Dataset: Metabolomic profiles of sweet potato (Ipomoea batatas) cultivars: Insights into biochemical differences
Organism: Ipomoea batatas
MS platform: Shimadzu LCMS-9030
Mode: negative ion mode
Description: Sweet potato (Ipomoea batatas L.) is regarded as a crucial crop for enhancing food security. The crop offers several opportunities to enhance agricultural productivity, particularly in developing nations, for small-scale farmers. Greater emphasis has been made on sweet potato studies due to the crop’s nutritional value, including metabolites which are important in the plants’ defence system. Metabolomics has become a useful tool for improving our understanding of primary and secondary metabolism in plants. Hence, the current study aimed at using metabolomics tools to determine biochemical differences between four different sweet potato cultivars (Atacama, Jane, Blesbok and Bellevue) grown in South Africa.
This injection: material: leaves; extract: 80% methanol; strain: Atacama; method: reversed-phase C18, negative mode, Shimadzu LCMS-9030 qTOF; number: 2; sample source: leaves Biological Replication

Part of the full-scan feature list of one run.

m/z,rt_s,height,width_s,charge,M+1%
622.297,263,1.6e3,9,-,-
446.025,263,2.1e3,7,-,-
423.596,263,1.9e3,3,2,33
855.053,263,1.7e3,6,1,37
578.275,263,1.3e3,2,-,-
795.125,263,2.0e3,5,-,-
997.211,263,1.3e3,4,-,-
312.950,263,1.3e3,2,-,-
424.317,263,1.1e3,7,-,-
424.793,263,1.0e3,7,2,71
423.549,263,2.1e3,5,-,-
424.486,263,2.0e3,4,3,55
424.266,263,1.3e3,7,-,-
162.839,263,1.3e3,6,-,-
425.408,263,1.2e3,6,-,-
941.172,264,2.5e3,6,-,-
423.474,264,2.3e3,5,3,59
424.538,264,2.0e3,6,-,-
423.977,264,1.5e3,5,-,-
541.266,264,1.4e3,14,1,28
424.567,264,1.3e3,6,-,-
225.062,264,1.2e3,2,-,-
493.223,264,3.4e3,3,1,37
467.190,264,2.8e3,8,-,-
197.808,264,1.9e3,6,-,-
424.512,264,1.5e3,4,-,-
424.341,264,1.5e3,7,-,-
621.293,264,4.1e3,9,-,-
872.072,264,2.6e3,6,-,-
575.263,264,2.5e3,4,-,-
423.444,264,2.0e3,4,3,89
195.811,264,1.6e3,5,-,-
423.278,264,1.3e3,4,-,-
423.954,264,1.3e3,4,3,90
424.760,264,1.0e3,6,-,-
328.059,264,3.5e3,7,-,-
427.043,264,2.0e3,7,-,-
423.304,264,1.5e3,2,-,-
303.091,264,1.4e3,4,-,-
553.983,264,1.1e3,6,-,-
